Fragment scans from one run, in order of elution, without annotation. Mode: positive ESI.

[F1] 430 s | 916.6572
<peaks>
209.0675 0.04
216.0582 0.06
243.1366 0.04
310.2997 0.04
341.3030 0.47
342.3069 0.17
343.3023 0.05
421.2595 0.09
422.2908 0.04
432.2057 0.03
461.2626 0.05
464.2602 0.04
464.3063 0.19
465.2411 0.04
482.3218 1.00
483.3233 0.22
487.2808 0.05
504.0013 0.03
504.2921 0.09
505.3032 0.04
546.3453 0.07
</peaks>

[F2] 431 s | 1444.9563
<peaks>
482.2668 0.04
482.3206 1.00
483.3256 0.22
484.3235 0.03
504.3123 0.02
524.3634 0.02
963.5373 0.03
963.6359 0.91
964.6429 0.63
965.6323 0.12
966.6066 0.04
966.6448 0.04
1444.9526 0.04
</peaks>

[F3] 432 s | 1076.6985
<peaks>
216.0621 0.04
313.2696 0.03
341.3029 0.18
342.3087 0.06
421.2690 0.03
464.3127 0.12
465.3078 0.03
482.3192 1.00
483.3260 0.20
484.3319 0.02
546.3475 0.04
</peaks>

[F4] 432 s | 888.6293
<peaks>
104.1076 0.11
123.0447 0.05
216.0627 0.10
289.1106 0.06
310.3177 0.05
313.2630 0.07
341.3040 0.85
342.3078 0.23
343.3000 0.05
421.2705 0.16
464.3105 0.43
476.2786 0.05
482.3210 1.00
483.3152 0.38
484.3304 0.05
487.2809 0.07
488.2853 0.08
504.3122 0.09
524.3869 0.08
526.2894 0.05
546.3485 0.31
547.3540 0.12
</peaks>

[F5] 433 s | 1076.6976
<peaks>
104.1062 0.05
184.0746 0.06
195.1102 0.05
311.1243 0.06
313.2760 0.06
341.3050 0.18
342.3087 0.07
365.2106 0.04
422.2778 0.05
464.3076 0.15
465.3144 0.10
482.3226 1.00
483.3192 0.31
484.3265 0.14
487.2797 0.05
524.3698 0.30
525.3668 0.16
546.3511 0.50
547.3571 0.29
548.3611 0.09
550.3734 0.05
551.3605 0.05
</peaks>

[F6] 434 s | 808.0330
<peaks>
104.1083 0.18
184.0736 0.02
487.2774 0.06
488.2763 0.03
524.3685 0.05
525.3721 0.02
546.3508 1.00
547.3538 0.24
548.3577 0.03
</peaks>

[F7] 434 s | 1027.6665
<peaks>
104.1078 0.18
105.1116 0.04
184.0736 0.05
341.3212 0.02
487.2778 0.04
488.2953 0.02
524.3707 0.18
525.3760 0.05
546.3522 1.00
547.3549 0.33
548.3493 0.03
</peaks>

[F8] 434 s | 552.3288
<peaks>
104.1078 0.11
184.0719 1.00
185.0742 0.05
240.0982 0.04
282.0031 0.03
300.0125 0.11
302.0090 0.03
314.0286 0.05
316.0273 0.03
324.0456 0.05
330.0223 0.03
341.2994 0.06
363.2851 0.03
491.2849 0.03
506.3585 0.15
507.3562 0.06
524.2601 0.08
524.3685 0.26
525.3712 0.09
526.3840 0.05
542.2704 0.03
550.3847 0.08
</peaks>

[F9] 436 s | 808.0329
<peaks>
104.1085 0.20
184.0730 0.09
487.2764 0.07
524.3754 0.02
546.2509 0.02
546.3492 1.00
547.3522 0.38
548.3562 0.08
</peaks>

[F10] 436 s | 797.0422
<peaks>
104.1072 0.18
184.0735 0.05
487.2719 0.07
488.2835 0.02
506.3566 0.03
524.3680 0.79
525.3698 0.22
526.3685 0.04
546.3491 1.00
547.3528 0.26
548.3595 0.03
</peaks>

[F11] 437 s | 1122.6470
<peaks>
104.1068 0.04
184.0727 0.04
506.3592 0.02
524.3672 1.00
525.3711 0.26
526.3743 0.05
546.3492 0.11
547.3540 0.04
</peaks>

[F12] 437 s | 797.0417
<peaks>
104.1080 0.19
105.1117 0.02
167.0729 0.02
184.0706 0.09
487.2748 0.09
488.2704 0.04
506.3564 0.04
507.3361 0.02
524.3691 0.98
525.3750 0.20
526.3726 0.03
546.3503 1.00
547.3546 0.34
548.3536 0.05
</peaks>

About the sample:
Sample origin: Mus musculus
Instrument: maXis 4G
Study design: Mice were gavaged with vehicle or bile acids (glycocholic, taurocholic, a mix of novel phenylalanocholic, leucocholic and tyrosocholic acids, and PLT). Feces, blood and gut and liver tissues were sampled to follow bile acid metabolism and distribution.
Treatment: vehicle
Extract: methanol-water (7:3)
Material: ileum
Data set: Bile acids gavage experiment
